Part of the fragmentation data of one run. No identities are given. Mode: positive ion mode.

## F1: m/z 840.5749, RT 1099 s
m/e	Int.
546.7883	1000
211.9401	464
211.9279	278
644.7657	257
184.0734	215
528.7791	208
626.7537	103
211.8993	102
211.9201	88
608.7439	32
374.9190	26
334.9248	24
830.9638	23
611.6852	22
188.0806	22
180.0774	22
97.9885	21
64.9073	21
392.2294	20
364.7657	20

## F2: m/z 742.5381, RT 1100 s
m/e	Int.
546.7880	1000
528.7777	636
608.7437	48
712.7363	37
510.7640	32
712.7941	31
368.7113	25
633.9213	24
294.7303	24
626.7563	24
448.8121	23
325.0298	22
528.1981	22
718.7714	22
59.0832	20

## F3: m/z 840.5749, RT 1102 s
m/e	Int.
546.7883	1000
644.7635	290
528.7787	216
184.0735	162
712.5900	83
608.7441	50
712.5258	46
626.7546	37
93.8647	29
260.1781	28
499.1549	26
815.3829	25
696.7971	25
114.1252	25
669.9695	24
87.0728	24
680.7939	23
408.1267	23
372.0724	23
307.7235	23
331.6692	22
88.0399	20

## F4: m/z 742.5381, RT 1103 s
m/e	Int.
546.7880	1000
528.7775	709
211.9396	467
211.9274	229
510.7675	51
506.7955	42
608.7465	42
211.8912	39
211.9143	36
516.0911	24
92.8623	24
126.0325	24
524.7635	23
248.7366	23
82.9291	22
215.7708	22
272.0848	21
409.9162	21
485.5844	21

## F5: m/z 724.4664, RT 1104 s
m/e	Int.
211.9411	1000
211.9289	720
211.9046	302
211.8957	264
381.0772	60
120.9526	57
467.3398	57
294.0690	54
234.7825	54
227.0215	48
211.8757	46
60.9981	46
239.0735	46

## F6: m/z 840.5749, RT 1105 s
m/e	Int.
546.7883	1000
528.7781	242
644.7662	227
184.0736	140
626.7537	129
712.5657	92
608.7433	31
608.3763	23
344.0664	22
61.9854	21
430.2892	21

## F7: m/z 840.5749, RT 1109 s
m/e	Int.
546.7885	1000
528.7778	254
644.7639	198
184.0738	153
626.7541	120
712.5539	84
334.6882	28
605.7130	25
159.1173	25
205.8582	25
205.1140	24
661.0920	24
385.3774	23
132.9697	23
635.6434	23
237.9958	23
74.0638	21

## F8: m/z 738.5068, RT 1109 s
m/e	Int.
211.9433	1000
211.9308	777
142.9480	107
211.8954	91
70.9229	62
60.0702	59
126.0323	58
71.0207	57
258.9525	57
190.0514	52
103.9162	50
117.0818	46

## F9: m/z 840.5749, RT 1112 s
m/e	Int.
546.7885	1000
644.7640	290
528.7783	221
626.7534	127
184.0738	53
711.9544	49
608.7457	43
712.0153	43
594.2755	29
438.4820	27
466.7820	26
423.1485	26
234.2475	26
337.2237	25
636.9887	25
626.8071	25
525.8611	25
672.7053	24
578.3525	24
567.4289	24
203.9276	23

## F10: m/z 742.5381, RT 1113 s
m/e	Int.
546.7891	1000
528.7777	775
712.6659	117
510.7677	58
117.8596	34
62.0210	31
528.8171	29
313.8019	29
116.9205	26

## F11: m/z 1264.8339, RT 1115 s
m/e	Int.
211.9379	1000
505.4236	535
211.9260	427
491.4102	413
211.9014	309
211.9207	245
480.8427	211
749.2454	70
578.8170	54
135.8542	50
99.9956	49
248.8412	45
211.8750	41

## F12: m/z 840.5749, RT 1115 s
m/e	Int.
546.7886	1000
644.7659	250
528.7775	204
626.7540	137
184.0736	51
712.0365	44
711.9782	38
838.7739	28
61.9376	27
191.1800	26
524.8068	26
81.0171	26
306.2058	24
190.2369	24
275.9621	24
69.9806	23
116.9478	23
192.1931	22

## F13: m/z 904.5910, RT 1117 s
m/e	Int.
211.9388	1000
211.9269	421
211.8959	252
211.9204	227
715.6599	185
321.0523	50
67.9315	47
503.2837	44
70.9437	43

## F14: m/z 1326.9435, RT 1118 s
m/e	Int.
211.9381	1000
211.9271	218
211.9194	214
211.8944	196
211.9499	152
821.0600	51
656.8407	46
211.8691	41

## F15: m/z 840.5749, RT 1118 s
m/e	Int.
546.7887	1000
644.7640	267
528.7781	236
712.5932	94
626.7535	93
608.7467	39
781.5065	33
184.0739	27
419.9413	27
477.0966	27
423.8598	26
522.1392	25
146.1529	23
296.7614	23
102.8720	23
669.5605	22
69.9430	22

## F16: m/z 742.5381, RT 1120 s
m/e	Int.
546.7882	1000
528.7773	673
510.7675	104
626.7523	37
608.7495	35
712.5098	32
650.8008	28
484.2982	27
236.8586	26
102.0962	26
96.8849	26
607.2286	25
129.9791	24
175.2282	24

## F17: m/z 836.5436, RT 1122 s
m/e	Int.
211.9404	1000
211.9282	562
211.8994	215
184.0733	97
777.5930	83
651.5338	68
653.6044	66
80.8982	44
138.0290	43

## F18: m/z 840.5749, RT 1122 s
m/e	Int.
546.7888	1000
528.7770	271
644.7654	185
626.7552	129
712.0953	100
184.0738	32
714.6165	30
712.0303	29
208.2112	27
764.4539	27
530.6512	24
62.9734	23

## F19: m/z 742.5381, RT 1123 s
m/e	Int.
546.7882	1000
528.7776	669
608.7396	106
510.7670	38
626.7546	37
644.7640	37
712.6193	35
404.8486	33
205.8947	27
481.2292	26
537.2351	26
96.9297	26
368.2014	25
103.8725	22

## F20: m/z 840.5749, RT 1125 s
m/e	Int.
546.7885	1000
211.9384	428
644.7661	222
528.7795	212
211.9044	188
211.9270	175
211.9497	146
626.7534	116
211.9224	107
184.0727	37
211.8795	32
608.7411	25
174.8150	25
820.3073	24
334.4132	23
648.7313	23
70.9366	22
78.9798	22

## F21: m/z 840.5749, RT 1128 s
m/e	Int.
546.7882	1000
644.7656	240
528.7784	205
626.7531	122
712.6345	62
184.0730	28
608.7423	26
465.8256	24
486.2342	23
147.8689	23
200.0107	22
62.0185	22
202.0367	21
478.9737	20
207.1142	20

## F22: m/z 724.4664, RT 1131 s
m/e	Int.
211.9396	1000
211.9272	644
211.9186	201
211.8894	81
211.8973	62
418.1739	59
109.0858	52
584.7670	51
52.9834	49
67.9844	49

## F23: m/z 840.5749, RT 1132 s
m/e	Int.
546.7886	1000
644.7644	292
528.7773	251
626.7527	83
712.5801	59
148.8401	25
662.5013	25
790.8526	24
184.0735	21
510.8769	21
69.9752	20

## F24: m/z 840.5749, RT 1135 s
m/e	Int.
546.7882	1000
644.7646	293
528.7769	199
626.7530	81
712.5939	79
691.6649	25
183.9563	21
468.6980	20

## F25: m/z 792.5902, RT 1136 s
m/e	Int.
493.3892	1000
603.5356	346
184.0734	252
712.6197	178
186.0775	65
205.9211	49
400.1794	48
386.0523	46
129.0202	45

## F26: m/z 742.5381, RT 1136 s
m/e	Int.
546.7886	1000
528.7780	728
712.5336	102
510.7678	100
608.7426	39
468.3768	36
626.7515	35
644.7599	30
469.3783	29
506.7946	29
426.8292	28
448.8130	24
552.6137	23
422.9755	23
178.8074	23
694.0485	22
417.8483	22
277.0799	21
643.7022	21
54.9934	21
99.0588	21
289.8529	20

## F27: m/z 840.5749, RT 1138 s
m/e	Int.
546.7886	1000
644.7659	203
528.7766	174
626.7545	148
712.0679	74
608.7420	36
524.8054	29
473.1648	22
388.1537	21
335.2803	21

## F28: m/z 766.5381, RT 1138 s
m/e	Int.
493.3887	1000
577.5190	723
467.3731	661
465.3568	256
495.4045	232
712.1125	59
173.1174	58
651.5367	22

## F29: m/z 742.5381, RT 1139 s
m/e	Int.
546.7883	1000
528.7778	700
510.7665	101
712.6414	62
608.7451	40
626.7534	27
712.7027	27
162.8289	24
194.9204	23
426.8316	23
194.1927	21
97.1173	20
736.6842	20

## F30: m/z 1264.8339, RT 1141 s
m/e	Int.
211.9410	1000
480.8415	330
211.9288	327
505.4231	207
491.4088	207
578.8205	186
211.9143	55
374.1034	49
428.7405	46
592.8535	46
195.8135	45
605.3693	43
88.9168	41
89.9183	40

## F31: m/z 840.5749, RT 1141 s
m/e	Int.
546.7883	1000
644.7661	283
528.7786	203
626.7542	133
711.9624	79
336.3206	21
531.0973	21
694.8035	20

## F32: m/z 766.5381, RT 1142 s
m/e	Int.
493.3885	1000
577.5195	699
467.3731	516
465.3571	332
495.4036	257
493.3480	40
173.1171	30
712.0394	24
435.0473	23
711.9822	23
81.9693	21
244.7320	21
632.1503	20

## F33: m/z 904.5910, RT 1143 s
m/e	Int.
211.9414	1000
211.9292	360
211.9211	93
541.8276	51
211.8848	50
220.0374	49
185.0480	44
134.0621	44
243.8692	42
100.8838	38

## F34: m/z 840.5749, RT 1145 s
m/e	Int.
546.7884	1000
528.7775	250
644.7636	203
626.7542	105
712.6080	53
791.2377	27
592.0916	22
124.9173	22
545.6001	21
420.1896	21
232.9697	21

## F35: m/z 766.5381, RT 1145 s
m/e	Int.
493.3887	1000
577.5192	655
467.3730	478
465.3573	341
495.4050	186
712.6302	59
371.3116	32
109.1015	31
700.1135	29
87.9845	28
418.3434	27
156.0332	24

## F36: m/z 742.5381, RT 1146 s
m/e	Int.
546.7885	1000
528.7780	651
510.7670	109
712.5058	47
626.7524	42
608.7443	34
528.7348	32
417.2075	23
79.9644	23
237.0452	21
644.7668	21

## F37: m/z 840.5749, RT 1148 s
m/e	Int.
546.7883	1000
644.7642	326
528.7772	243
626.7546	118
712.5762	92
646.0580	24
113.8956	23
87.9757	22
786.0148	21
145.1751	20

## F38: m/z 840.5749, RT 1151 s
m/e	Int.
546.7884	1000
211.9360	557
644.7645	277
528.7772	201
626.7516	105
524.8083	28
608.7426	27
85.9659	25
769.7437	23
369.3204	23
396.4530	21
561.9980	21
657.7653	20
398.2181	20

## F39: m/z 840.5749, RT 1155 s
m/e	Int.
546.7883	1000
644.7632	242
528.7778	182
626.7543	141
712.5491	43
608.7447	41
817.4584	23
328.8489	21

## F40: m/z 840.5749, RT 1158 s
m/e	Int.
546.7880	1000
644.7661	275
528.7773	211
626.7534	105
712.5875	39
633.7444	26
607.6157	26
154.9003	26
712.5301	25
104.0085	23
735.5188	23
452.9012	23
168.7963	22
241.2597	21
149.1842	20

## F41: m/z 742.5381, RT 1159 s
m/e	Int.
546.7883	1000
528.7779	679
510.7679	106
712.8318	50
608.7451	32
626.7518	31
61.9872	24
498.0339	22
552.4863	21
426.9792	20

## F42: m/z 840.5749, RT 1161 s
m/e	Int.
546.7883	1000
528.7789	264
644.7657	243
626.7529	119
712.5644	61
645.0281	25
385.4262	23
80.0465	23
469.2692	22
170.1728	21
107.1030	20
344.2717	20
351.3043	20

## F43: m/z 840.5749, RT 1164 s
m/e	Int.
546.7884	1000
644.7657	225
528.7787	171
626.7560	133
711.6402	52
711.7057	24
671.6714	23
681.0493	21
804.3918	21

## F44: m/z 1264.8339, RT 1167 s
m/e	Int.
211.9364	1000
480.8415	326
578.8193	147
491.4086	146
211.9128	56
211.9059	49
505.4263	47
343.7513	45
338.0500	42
519.1729	39
464.0590	38
290.3462	36
421.9922	36
162.0163	36
203.9882	35

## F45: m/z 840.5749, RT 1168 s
m/e	Int.
546.7886	1000
644.7643	281
528.7774	245
626.7537	134
711.8856	34
608.7440	27
521.7742	26
62.0044	26
675.5315	25
438.1024	24
342.7724	24
183.8872	21
97.0311	21
307.0088	20
376.3674	20

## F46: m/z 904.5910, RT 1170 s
m/e	Int.
211.9332	1000
211.9456	421
211.9116	151
211.9005	76
799.4543	50
182.9903	49
611.5741	48
67.9989	46
641.6185	45
719.8881	42

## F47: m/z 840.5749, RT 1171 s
m/e	Int.
546.7885	1000
644.7662	216
528.7776	169
626.7549	142
712.5566	92
292.9597	31
608.7404	30
500.8318	30
477.1937	29
500.6036	28
96.9592	26
109.0821	26
423.3180	25
271.7073	25
588.5674	24

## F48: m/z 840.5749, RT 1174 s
m/e	Int.
546.7882	1000
528.7794	213
644.7651	205
712.5873	118
626.7552	108
608.7405	42
283.9739	29
361.1824	28
100.9615	25
219.8747	23
142.9482	23
75.0229	22

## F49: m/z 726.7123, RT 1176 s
m/e	Int.
211.9056	1000
211.8898	567
211.9373	445
211.9283	397
211.9171	393
211.9465	300
211.9560	92
272.3399	64
409.3118	61
218.9774	60
471.6628	57
203.2366	57
103.0825	55
265.8646	55
145.1892	51

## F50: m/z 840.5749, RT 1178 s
m/e	Int.
546.7888	1000
211.8948	544
211.9105	403
211.9318	263
644.7639	256
211.9409	244
211.9213	229
528.7759	202
211.9501	183
71.0086	45
211.9599	43
720.5093	39
626.7563	38
211.8715	38
825.4395	38
99.1248	37
494.3070	36
714.7598	35
477.6728	34
88.9890	34
533.8096	33
672.1989	32
140.8872	30
212.8523	29

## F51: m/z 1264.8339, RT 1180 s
m/e	Int.
1024.7302	1000
480.8412	478
717.1334	375
491.4090	136
505.4249	129
1243.0818	78
802.3513	76
431.1185	71
92.8672	53

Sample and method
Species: Saccharomyces cerevisiae
Mass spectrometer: Q Exactive
Study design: Targeted lipidomics validation of LipidCreator transition lists in a yeast lipid matrix. Target lipids were spiked into Saccharomyces cerevisiae extract alongside decoy lipids to assess true and false identifications. No experimental group comparison is designed.
Material: yeast lipid extract spiked with target lipid standards
Method: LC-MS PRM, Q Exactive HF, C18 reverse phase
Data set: MetaboLights MTBLS1376 - GNPS LipidCreator workbench to probe the lipidomic landscape - Targeted lipidomics analysis of S. cerevisiae to determine true and false identification
